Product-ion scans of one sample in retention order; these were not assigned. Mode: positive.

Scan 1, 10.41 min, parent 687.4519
| m/z | rel. int. |
|---|---|
| 401.2242 | 68 |
| 402.2245 | 22 |
| 403.2394 | 18 |
| 667.4351 | 31 |
| 667.7689 | 48 |
| 668.0922 | 21 |
| 671.4242 | 51 |
| 671.6781 | 76 |
| 671.9320 | 36 |
| 672.1799 | 17 |
| 684.4327 | 34 |
| 684.4716 | 37 |
| 685.4301 | 74 |
| 685.4832 | 86 |
| 685.5408 | 41 |
| 685.6691 | 64 |
| 685.9227 | 53 |
| 687.4526 | 999 |

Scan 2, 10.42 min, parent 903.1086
| m/z | rel. int. |
|---|---|
| 117.0892 | 11 |
| 175.1298 | 12 |
| 186.1202 | 7 |
| 337.0975 | 8 |
| 744.8256 | 6 |
| 873.5875 | 9 |
| 874.0989 | 11 |
| 901.5992 | 63 |
| 903.1113 | 999 |

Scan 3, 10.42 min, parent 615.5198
| m/z | rel. int. |
|---|---|
| 226.9482 | 31 |
| 301.1351 | 37 |
| 305.2410 | 46 |
| 307.1806 | 49 |
| 307.3019 | 32 |
| 317.1656 | 169 |
| 318.1725 | 44 |
| 333.2667 | 87 |
| 590.0563 | 58 |
| 590.3899 | 59 |
| 612.4047 | 29 |
| 612.5757 | 37 |
| 612.8918 | 188 |
| 613.1437 | 359 |
| 613.3970 | 243 |
| 613.6431 | 91 |
| 613.9052 | 35 |
| 615.5211 | 999 |

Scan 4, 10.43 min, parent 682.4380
| m/z | rel. int. |
|---|---|
| 337.0983 | 593 |
| 338.1012 | 132 |
| 365.1293 | 999 |
| 366.1322 | 294 |
| 401.2181 | 52 |
| 658.4355 | 44 |
| 679.4391 | 112 |
| 679.5350 | 336 |
| 680.4206 | 60 |
| 680.5363 | 206 |
| 680.6660 | 45 |
| 680.7873 | 73 |
| 682.4398 | 975 |

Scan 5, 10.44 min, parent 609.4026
| m/z | rel. int. |
|---|---|
| 608.7305 | 38 |
| 608.8837 | 6 |
| 609.0668 | 37 |
| 609.1414 | 6 |
| 609.2297 | 7 |
| 609.4028 | 889 |
| 609.7371 | 999 |
| 609.8818 | 5 |

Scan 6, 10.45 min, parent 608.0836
| m/z | rel. int. |
|---|---|
| 313.1910 | 359 |
| 331.2051 | 312 |
| 380.2387 | 384 |
| 389.2444 | 770 |
| 409.2585 | 341 |
| 438.2773 | 377 |
| 447.2824 | 999 |
| 467.3030 | 410 |
| 467.8013 | 414 |
| 496.3204 | 414 |
| 505.3238 | 429 |
| 563.3644 | 479 |
| 604.4863 | 330 |
| 605.4557 | 870 |
| 606.4234 | 454 |

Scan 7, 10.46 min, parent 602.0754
| m/z | rel. int. |
|---|---|
| 117.0877 | 345 |
| 315.1494 | 999 |
| 316.1574 | 229 |
| 343.2143 | 436 |
| 380.2372 | 280 |
| 389.2426 | 489 |
| 409.2592 | 560 |
| 409.7614 | 219 |
| 438.2810 | 588 |
| 447.2833 | 457 |
| 467.2993 | 434 |
| 496.3195 | 278 |
| 505.3261 | 416 |
| 525.3422 | 226 |
| 599.3969 | 874 |
| 599.7205 | 729 |
| 600.0573 | 407 |
| 600.4103 | 416 |

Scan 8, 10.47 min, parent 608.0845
| m/z | rel. int. |
|---|---|
| 175.1287 | 380 |
| 389.2441 | 999 |
| 409.2618 | 321 |
| 438.2788 | 356 |
| 447.2845 | 869 |
| 467.3004 | 394 |
| 505.3217 | 739 |
| 563.3613 | 340 |
| 604.5007 | 296 |
| 605.4478 | 911 |
| 606.4720 | 625 |

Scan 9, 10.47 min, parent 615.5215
| m/z | rel. int. |
|---|---|
| 301.1326 | 34 |
| 305.2390 | 33 |
| 307.1841 | 57 |
| 307.3041 | 33 |
| 317.1678 | 127 |
| 318.1706 | 22 |
| 319.1807 | 23 |
| 329.2016 | 45 |
| 333.2704 | 94 |
| 389.1617 | 45 |
| 612.4044 | 31 |
| 612.5282 | 32 |
| 612.8943 | 75 |
| 613.1440 | 122 |
| 613.3326 | 22 |
| 613.3990 | 129 |
| 613.6437 | 56 |
| 615.5203 | 999 |

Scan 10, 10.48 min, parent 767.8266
| m/z | rel. int. |
|---|---|
| 699.4751 | 41 |
| 744.8291 | 355 |
| 745.1657 | 350 |
| 745.4995 | 240 |
| 745.8337 | 140 |
| 746.1661 | 75 |
| 764.1800 | 259 |
| 764.5159 | 431 |
| 764.8481 | 343 |
| 765.1793 | 163 |
| 765.5005 | 788 |
| 765.8338 | 999 |
| 766.1666 | 711 |

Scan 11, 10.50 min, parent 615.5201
| m/z | rel. int. |
|---|---|
| 301.1325 | 25 |
| 307.1830 | 19 |
| 307.3042 | 17 |
| 317.1653 | 21 |
| 319.1785 | 17 |
| 329.2001 | 31 |
| 333.2693 | 88 |
| 334.2746 | 37 |
| 389.1595 | 33 |
| 577.3972 | 18 |
| 596.4380 | 17 |
| 612.4911 | 28 |
| 612.5689 | 25 |
| 612.8844 | 20 |
| 613.1318 | 34 |
| 613.4007 | 51 |
| 613.4621 | 47 |
| 615.5205 | 999 |

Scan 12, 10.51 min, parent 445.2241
| m/z | rel. int. |
|---|---|
| 179.0627 | 55 |
| 259.0283 | 53 |
| 315.0906 | 51 |
| 389.1623 | 55 |
| 443.3254 | 999 |
| 445.2231 | 213 |

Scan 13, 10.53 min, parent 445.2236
| m/z | rel. int. |
|---|---|
| 259.0282 | 51 |
| 389.1679 | 75 |
| 443.3247 | 999 |
| 445.2262 | 172 |

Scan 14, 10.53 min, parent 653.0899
| m/z | rel. int. |
|---|---|
| 337.0985 | 999 |
| 338.1015 | 209 |
| 628.7520 | 40 |
| 649.4125 | 42 |
| 649.6617 | 205 |
| 649.9164 | 138 |
| 650.1654 | 107 |
| 650.4194 | 63 |
| 651.4919 | 49 |
| 653.0898 | 319 |

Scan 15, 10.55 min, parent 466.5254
| m/z | rel. int. |
|---|---|
| 242.2783 | 23 |
| 464.3333 | 11 |
| 464.4188 | 211 |
| 464.5157 | 24 |
| 466.5254 | 999 |

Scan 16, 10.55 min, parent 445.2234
| m/z | rel. int. |
|---|---|
| 179.0628 | 51 |
| 259.0284 | 42 |
| 389.1619 | 52 |
| 443.3262 | 999 |
| 445.2248 | 169 |

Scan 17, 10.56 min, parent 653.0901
| m/z | rel. int. |
|---|---|
| 337.0976 | 999 |
| 338.1008 | 184 |
| 649.6644 | 166 |
| 649.9116 | 140 |
| 650.1692 | 102 |
| 650.4156 | 51 |
| 651.4854 | 43 |
| 653.0881 | 181 |

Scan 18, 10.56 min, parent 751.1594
| m/z | rel. int. |
|---|---|
| 117.0884 | 18 |
| 157.1190 | 28 |
| 175.1283 | 49 |
| 186.1178 | 21 |
| 233.1708 | 19 |
| 389.2413 | 18 |
| 429.2792 | 22 |
| 679.4409 | 20 |
| 731.1291 | 25 |
| 747.4846 | 47 |
| 747.5483 | 17 |
| 748.4785 | 45 |
| 748.5201 | 23 |
| 748.5706 | 21 |
| 748.7903 | 17 |
| 749.4622 | 37 |
| 749.5238 | 48 |
| 751.1567 | 999 |

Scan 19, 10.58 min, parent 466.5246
| m/z | rel. int. |
|---|---|
| 129.9868 | 19 |
| 214.2536 | 11 |
| 463.2901 | 12 |
| 464.2954 | 15 |
| 464.4146 | 237 |
| 464.5086 | 35 |
| 466.5259 | 999 |

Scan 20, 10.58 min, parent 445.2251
| m/z | rel. int. |
|---|---|
| 179.0636 | 70 |
| 315.0918 | 55 |
| 389.1600 | 99 |
| 443.3249 | 999 |
| 445.2250 | 161 |

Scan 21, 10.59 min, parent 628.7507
| m/z | rel. int. |
|---|---|
| 317.1659 | 644 |
| 318.1685 | 105 |
| 321.3229 | 46 |
| 609.4066 | 97 |
| 609.7401 | 59 |
| 610.0718 | 48 |
| 625.4877 | 191 |
| 626.4917 | 111 |
| 626.5858 | 31 |
| 628.7487 | 999 |

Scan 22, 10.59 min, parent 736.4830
| m/z | rel. int. |
|---|---|
| 117.0888 | 43 |
| 175.1286 | 44 |
| 351.2163 | 57 |
| 380.2391 | 69 |
| 389.2429 | 46 |
| 409.2596 | 92 |
| 409.7610 | 45 |
| 438.2799 | 95 |
| 438.7788 | 49 |
| 447.2830 | 40 |
| 467.2969 | 117 |
| 496.3196 | 80 |
| 525.3380 | 64 |
| 554.3641 | 60 |
| 583.3774 | 48 |
| 716.4604 | 40 |
| 733.4570 | 64 |
| 736.4835 | 999 |

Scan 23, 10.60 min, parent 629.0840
| m/z | rel. int. |
|---|---|
| 315.1471 | 14 |
| 317.1654 | 283 |
| 318.1682 | 50 |
| 321.3199 | 23 |
| 609.3987 | 81 |
| 609.7379 | 67 |
| 610.0726 | 30 |
| 610.4121 | 18 |
| 625.4888 | 45 |
| 626.4064 | 13 |
| 626.4900 | 54 |
| 626.5801 | 21 |
| 627.4001 | 101 |
| 627.4819 | 67 |
| 629.0845 | 999 |

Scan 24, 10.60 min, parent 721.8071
| m/z | rel. int. |
|---|---|
| 226.9465 | 27 |
| 673.4593 | 26 |
| 674.4656 | 16 |
| 675.4852 | 21 |
| 701.4572 | 56 |
| 701.7914 | 67 |
| 702.1235 | 26 |
| 707.9491 | 17 |
| 718.1176 | 18 |
| 718.4505 | 30 |
| 718.5234 | 16 |
| 718.9590 | 85 |
| 719.2058 | 110 |
| 719.4564 | 90 |
| 719.5173 | 46 |
| 719.7087 | 62 |
| 719.9604 | 49 |
| 721.8077 | 999 |

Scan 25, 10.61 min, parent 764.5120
| m/z | rel. int. |
|---|---|
| 226.9458 | 14 |
| 438.2827 | 15 |
| 496.3216 | 11 |
| 699.5394 | 13 |
| 721.4789 | 11 |
| 744.8306 | 266 |
| 745.1680 | 278 |
| 745.4989 | 169 |
| 745.8361 | 77 |
| 746.1692 | 27 |
| 760.4850 | 16 |
| 760.8265 | 65 |
| 761.1597 | 62 |
| 761.5015 | 42 |
| 761.8291 | 22 |
| 762.4758 | 18 |
| 762.5591 | 14 |
| 764.5146 | 999 |

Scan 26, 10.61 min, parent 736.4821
| m/z | rel. int. |
|---|---|
| 117.0888 | 44 |
| 380.2447 | 41 |
| 389.2460 | 48 |
| 409.2560 | 55 |
| 438.2828 | 51 |
| 438.7835 | 36 |
| 447.2850 | 49 |
| 454.2823 | 43 |
| 467.2985 | 72 |
| 496.3175 | 52 |
| 525.3428 | 61 |
| 583.3812 | 38 |
| 716.1274 | 43 |
| 716.4670 | 46 |
| 733.4595 | 57 |
| 733.5173 | 53 |
| 734.4897 | 41 |
| 736.4817 | 999 |

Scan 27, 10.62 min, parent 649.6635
| m/z | rel. int. |
|---|---|
| 337.0981 | 999 |
| 338.1021 | 181 |
| 628.7488 | 178 |
| 629.0845 | 182 |
| 629.4195 | 141 |
| 629.7516 | 49 |
| 647.4594 | 64 |
| 647.5052 | 81 |
| 649.6643 | 329 |

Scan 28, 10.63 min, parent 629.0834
| m/z | rel. int. |
|---|---|
| 315.1512 | 7 |
| 317.1673 | 71 |
| 318.1690 | 10 |
| 321.3191 | 13 |
| 380.2408 | 6 |
| 389.2480 | 5 |
| 505.3259 | 5 |
| 609.4026 | 18 |
| 609.7379 | 17 |
| 610.0718 | 9 |
| 621.4045 | 5 |
| 625.4891 | 27 |
| 626.4888 | 22 |
| 626.5872 | 11 |
| 627.4015 | 43 |
| 627.4893 | 20 |
| 627.5538 | 6 |
| 629.0840 | 999 |

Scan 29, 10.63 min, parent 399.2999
| m/z | rel. int. |
|---|---|
| 129.9842 | 49 |
| 265.9547 | 16 |
| 396.4507 | 101 |
| 397.2843 | 18 |
| 397.4587 | 58 |
| 399.2995 | 999 |

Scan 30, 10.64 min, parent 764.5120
| m/z | rel. int. |
|---|---|
| 467.3012 | 14 |
| 496.3204 | 16 |
| 699.4799 | 14 |
| 721.4718 | 14 |
| 744.8336 | 187 |
| 745.1653 | 190 |
| 745.5013 | 127 |
| 745.8337 | 62 |
| 746.1699 | 23 |
| 760.4856 | 19 |
| 760.8237 | 55 |
| 761.1581 | 47 |
| 761.5061 | 25 |
| 761.8294 | 16 |
| 762.1542 | 14 |
| 762.4844 | 13 |
| 762.9879 | 13 |
| 764.5131 | 999 |

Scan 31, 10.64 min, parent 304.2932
| m/z | rel. int. |
|---|---|
| 80.0483 | 293 |
| 302.2927 | 48 |
| 304.2926 | 999 |

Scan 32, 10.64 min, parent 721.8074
| m/z | rel. int. |
|---|---|
| 226.9465 | 39 |
| 673.4620 | 27 |
| 686.1847 | 19 |
| 701.4543 | 32 |
| 701.7889 | 42 |
| 702.1188 | 31 |
| 707.9447 | 22 |
| 708.2004 | 58 |
| 708.4573 | 35 |
| 718.4426 | 24 |
| 718.7800 | 20 |
| 718.9567 | 94 |
| 719.1227 | 25 |
| 719.2070 | 159 |
| 719.4605 | 150 |
| 719.7102 | 71 |
| 719.9602 | 45 |
| 721.8067 | 999 |

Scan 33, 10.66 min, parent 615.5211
| m/z | rel. int. |
|---|---|
| 305.2389 | 24 |
| 307.3062 | 25 |
| 308.2950 | 11 |
| 315.1506 | 15 |
| 331.2068 | 9 |
| 333.2686 | 110 |
| 334.2709 | 26 |
| 548.4886 | 12 |
| 603.7283 | 9 |
| 612.3862 | 36 |
| 612.4807 | 10 |
| 612.5690 | 23 |
| 612.6335 | 43 |
| 612.8884 | 26 |
| 613.1390 | 25 |
| 613.3852 | 27 |
| 613.5377 | 17 |
| 615.5209 | 999 |

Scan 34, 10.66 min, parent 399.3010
| m/z | rel. int. |
|---|---|
| 129.9854 | 26 |
| 158.9623 | 18 |
| 261.1042 | 35 |
| 311.2926 | 23 |
| 396.4487 | 149 |
| 397.2728 | 23 |
| 397.4510 | 72 |
| 399.2998 | 999 |

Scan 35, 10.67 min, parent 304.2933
| m/z | rel. int. |
|---|---|
| 80.0484 | 113 |
| 304.2947 | 999 |

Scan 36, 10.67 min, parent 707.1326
| m/z | rel. int. |
|---|---|
| 226.9478 | 22 |
| 244.1626 | 14 |
| 345.2316 | 14 |
| 365.1291 | 253 |
| 366.1338 | 74 |
| 686.1888 | 15 |
| 686.7733 | 42 |
| 687.1130 | 53 |
| 687.4441 | 19 |
| 703.5110 | 25 |
| 704.1990 | 46 |
| 704.4439 | 40 |
| 704.4983 | 22 |
| 704.6902 | 21 |
| 704.9494 | 40 |
| 705.4224 | 48 |
| 705.4935 | 37 |
| 707.1332 | 999 |

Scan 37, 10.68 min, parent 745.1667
| m/z | rel. int. |
|---|---|
| 226.9465 | 8 |
| 389.2501 | 7 |
| 419.2430 | 7 |
| 467.3058 | 10 |
| 496.3247 | 9 |
| 699.4820 | 51 |
| 700.4836 | 23 |
| 701.4952 | 12 |
| 721.4756 | 32 |
| 721.8091 | 42 |
| 722.1404 | 25 |
| 722.4744 | 14 |
| 741.4812 | 12 |
| 741.9686 | 8 |
| 742.4782 | 8 |
| 743.4839 | 9 |
| 743.5294 | 10 |
| 745.1669 | 999 |

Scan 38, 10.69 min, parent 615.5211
| m/z | rel. int. |
|---|---|
| 117.0888 | 14 |
| 175.1298 | 13 |
| 305.2388 | 23 |
| 307.3060 | 20 |
| 308.2909 | 9 |
| 333.2696 | 107 |
| 334.2744 | 31 |
| 548.4872 | 23 |
| 563.3723 | 14 |
| 612.3936 | 33 |
| 612.5642 | 11 |
| 612.6360 | 31 |
| 612.8897 | 18 |
| 613.1400 | 26 |
| 613.4339 | 27 |
| 613.5052 | 25 |
| 613.5721 | 10 |
| 615.5202 | 999 |

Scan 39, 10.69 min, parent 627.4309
| m/z | rel. int. |
|---|---|
| 317.1660 | 999 |
| 318.1697 | 161 |
| 321.3169 | 122 |
| 331.2030 | 123 |
| 389.2426 | 177 |
| 409.2612 | 154 |
| 438.2792 | 178 |
| 447.2853 | 220 |
| 467.3033 | 118 |
| 505.3222 | 160 |
| 563.3658 | 147 |
| 621.4111 | 185 |
| 623.8945 | 155 |
| 624.1448 | 131 |
| 624.3931 | 138 |
| 625.4900 | 894 |

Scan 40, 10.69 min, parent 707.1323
| m/z | rel. int. |
|---|---|
| 345.2320 | 46 |
| 365.1284 | 299 |
| 366.1329 | 62 |
| 367.1397 | 19 |
| 686.6871 | 38 |
| 686.7819 | 30 |
| 686.9420 | 34 |
| 687.1117 | 42 |
| 687.4454 | 27 |
| 703.5138 | 82 |
| 703.9439 | 44 |
| 704.1908 | 41 |
| 704.5139 | 65 |
| 704.7005 | 38 |
| 704.9498 | 31 |
| 705.4379 | 53 |
| 705.4742 | 68 |
| 707.1329 | 999 |

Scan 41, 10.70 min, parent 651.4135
| m/z | rel. int. |
|---|---|
| 337.0981 | 991 |
| 338.1014 | 204 |
| 628.7493 | 933 |
| 629.0842 | 999 |
| 629.4193 | 690 |
| 629.7539 | 318 |
| 630.0874 | 96 |
| 649.4144 | 93 |
| 649.6647 | 110 |
| 649.9130 | 69 |

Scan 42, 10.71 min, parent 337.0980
| m/z | rel. int. |
|---|---|
| 335.1751 | 129 |
| 337.0986 | 999 |

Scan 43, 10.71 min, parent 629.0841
| m/z | rel. int. |
|---|---|
| 317.1659 | 16 |
| 447.2833 | 5 |
| 627.4006 | 7 |
| 629.0838 | 999 |

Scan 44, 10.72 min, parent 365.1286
| m/z | rel. int. |
|---|---|
| 90.9749 | 143 |
| 105.0330 | 23 |
| 158.9604 | 134 |
| 226.9469 | 29 |
| 243.0927 | 58 |
| 349.1941 | 17 |
| 363.2094 | 30 |
| 365.1288 | 999 |

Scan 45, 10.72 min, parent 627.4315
| m/z | rel. int. |
|---|---|
| 313.1924 | 160 |
| 317.1647 | 689 |
| 318.1697 | 172 |
| 321.3200 | 155 |
| 331.2011 | 187 |
| 371.2360 | 158 |
| 389.2415 | 197 |
| 409.2595 | 221 |
| 438.2813 | 234 |
| 447.2831 | 296 |
| 467.3004 | 195 |
| 467.8042 | 145 |
| 505.3248 | 343 |
| 525.3464 | 169 |
| 563.3623 | 252 |
| 621.4100 | 308 |
| 625.4892 | 999 |

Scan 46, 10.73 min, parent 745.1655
| m/z | rel. int. |
|---|---|
| 233.1729 | 9 |
| 419.2436 | 19 |
| 675.4753 | 9 |
| 699.4794 | 60 |
| 700.4844 | 28 |
| 701.4946 | 24 |
| 703.5112 | 22 |
| 721.4758 | 21 |
| 721.8026 | 23 |
| 722.1395 | 12 |
| 741.4870 | 43 |
| 741.7167 | 11 |
| 741.8148 | 20 |
| 742.2106 | 10 |
| 742.4828 | 17 |
| 743.1345 | 9 |
| 743.5177 | 20 |
| 745.1667 | 999 |

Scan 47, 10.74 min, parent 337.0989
| m/z | rel. int. |
|---|---|
| 267.1524 | 22 |
| 335.1804 | 108 |
| 337.0987 | 999 |

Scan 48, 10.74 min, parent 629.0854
| m/z | rel. int. |
|---|---|
| 317.1643 | 5 |
| 447.2856 | 6 |
| 467.3010 | 5 |
| 625.4935 | 6 |
| 629.0855 | 999 |

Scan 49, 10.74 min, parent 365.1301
| m/z | rel. int. |
|---|---|
| 90.9758 | 157 |
| 105.0340 | 24 |
| 158.9613 | 104 |
| 163.0721 | 30 |
| 226.9472 | 45 |
| 243.0949 | 46 |
| 363.1702 | 30 |
| 363.2050 | 34 |
| 365.1291 | 999 |

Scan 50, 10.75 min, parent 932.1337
| m/z | rel. int. |
|---|---|
| 117.0904 | 7 |
| 186.1199 | 11 |
| 447.2886 | 7 |
| 505.3308 | 6 |
| 679.4482 | 6 |
| 737.4979 | 6 |
| 930.6192 | 19 |
| 932.1335 | 999 |

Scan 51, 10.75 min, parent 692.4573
| m/z | rel. int. |
|---|---|
| 175.1356 | 27 |
| 216.9175 | 28 |
| 226.9461 | 42 |
| 357.2645 | 44 |
| 416.3094 | 41 |
| 629.0906 | 22 |
| 672.4456 | 23 |
| 675.1884 | 27 |
| 688.5281 | 21 |
| 688.9175 | 25 |
| 689.1746 | 56 |
| 689.4418 | 79 |
| 689.4872 | 126 |
| 689.9392 | 24 |
| 690.4361 | 39 |
| 690.4972 | 54 |
| 690.6077 | 38 |
| 692.4604 | 999 |

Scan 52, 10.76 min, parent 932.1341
| m/z | rel. int. |
|---|---|
| 157.1201 | 6 |
| 389.2462 | 6 |
| 447.2860 | 6 |
| 679.4478 | 9 |
| 795.5345 | 6 |
| 930.6201 | 11 |
| 932.1341 | 999 |

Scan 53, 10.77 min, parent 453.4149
| m/z | rel. int. |
|---|---|
| 90.9771 | 20 |
| 228.2622 | 19 |
| 450.4040 | 105 |
| 451.4057 | 66 |
| 453.4134 | 999 |

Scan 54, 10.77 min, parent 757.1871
| m/z | rel. int. |
|---|---|
| 380.2432 | 106 |
| 389.2456 | 78 |
| 409.2596 | 110 |
| 409.7637 | 82 |
| 438.2823 | 220 |
| 438.7892 | 95 |
| 447.2847 | 93 |
| 467.3007 | 153 |
| 467.8043 | 79 |
| 496.3242 | 150 |
| 496.8237 | 87 |
| 525.3436 | 139 |
| 554.3679 | 80 |
| 554.8641 | 72 |
| 754.5001 | 81 |
| 754.8326 | 85 |
| 755.1612 | 76 |
| 755.4987 | 999 |

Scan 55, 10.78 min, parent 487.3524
| m/z | rel. int. |
|---|---|
| 158.9563 | 30 |
| 216.9208 | 30 |
| 485.3346 | 45 |
| 487.3519 | 999 |

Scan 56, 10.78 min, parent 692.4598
| m/z | rel. int. |
|---|---|
| 226.9487 | 43 |
| 357.2811 | 33 |
| 629.4189 | 37 |
| 672.4387 | 27 |
| 674.9453 | 29 |
| 675.1777 | 45 |
| 675.4372 | 36 |
| 675.6810 | 46 |
| 688.9434 | 39 |
| 689.1783 | 27 |
| 689.4570 | 80 |
| 689.4989 | 112 |
| 689.6682 | 30 |
| 689.9477 | 38 |
| 690.4882 | 53 |
| 690.6201 | 41 |
| 690.7959 | 32 |
| 692.4601 | 999 |

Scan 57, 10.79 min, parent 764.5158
| m/z | rel. int. |
|---|---|
| 117.0892 | 7 |
| 175.1298 | 6 |
| 380.2408 | 8 |
| 409.2608 | 7 |
| 419.2492 | 8 |
| 438.2797 | 12 |
| 438.7846 | 9 |
| 467.3035 | 12 |
| 496.3254 | 13 |
| 525.3430 | 11 |
| 525.8525 | 7 |
| 699.4821 | 7 |
| 737.4903 | 7 |
| 740.8250 | 10 |
| 745.1702 | 9 |
| 761.5033 | 6 |
| 761.5629 | 7 |
| 764.5166 | 999 |

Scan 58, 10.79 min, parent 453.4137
| m/z | rel. int. |
|---|---|
| 187.0304 | 18 |
| 450.3998 | 87 |
| 450.4570 | 14 |
| 451.2548 | 40 |
| 451.4052 | 38 |
| 453.4132 | 999 |

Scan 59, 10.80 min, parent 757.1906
| m/z | rel. int. |
|---|---|
| 117.0897 | 47 |
| 380.2403 | 66 |
| 389.2443 | 50 |
| 409.2603 | 102 |
| 409.7610 | 46 |
| 438.2805 | 142 |
| 438.7833 | 73 |
| 447.2875 | 73 |
| 467.3026 | 136 |
| 467.8057 | 69 |
| 496.3243 | 138 |
| 496.8258 | 62 |
| 525.3425 | 97 |
| 525.8451 | 49 |
| 554.3649 | 52 |
| 754.8285 | 49 |
| 755.1588 | 54 |
| 755.4994 | 999 |

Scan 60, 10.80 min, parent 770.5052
| m/z | rel. int. |
|---|---|
| 117.0893 | 30 |
| 175.1297 | 25 |
| 226.9471 | 27 |
| 419.2486 | 101 |
| 699.4838 | 52 |
| 700.4882 | 33 |
| 701.4969 | 102 |
| 702.5063 | 39 |
| 703.5141 | 59 |
| 704.5146 | 27 |
| 744.8337 | 37 |
| 745.1756 | 38 |
| 745.4991 | 48 |
| 767.2436 | 31 |
| 767.4921 | 30 |
| 767.5890 | 30 |
| 768.8402 | 57 |
| 770.5078 | 999 |

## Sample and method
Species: Homo sapiens
Mass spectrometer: impact
Study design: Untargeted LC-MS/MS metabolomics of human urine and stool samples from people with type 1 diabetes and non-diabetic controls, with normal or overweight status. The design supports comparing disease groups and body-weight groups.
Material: Urine
Method: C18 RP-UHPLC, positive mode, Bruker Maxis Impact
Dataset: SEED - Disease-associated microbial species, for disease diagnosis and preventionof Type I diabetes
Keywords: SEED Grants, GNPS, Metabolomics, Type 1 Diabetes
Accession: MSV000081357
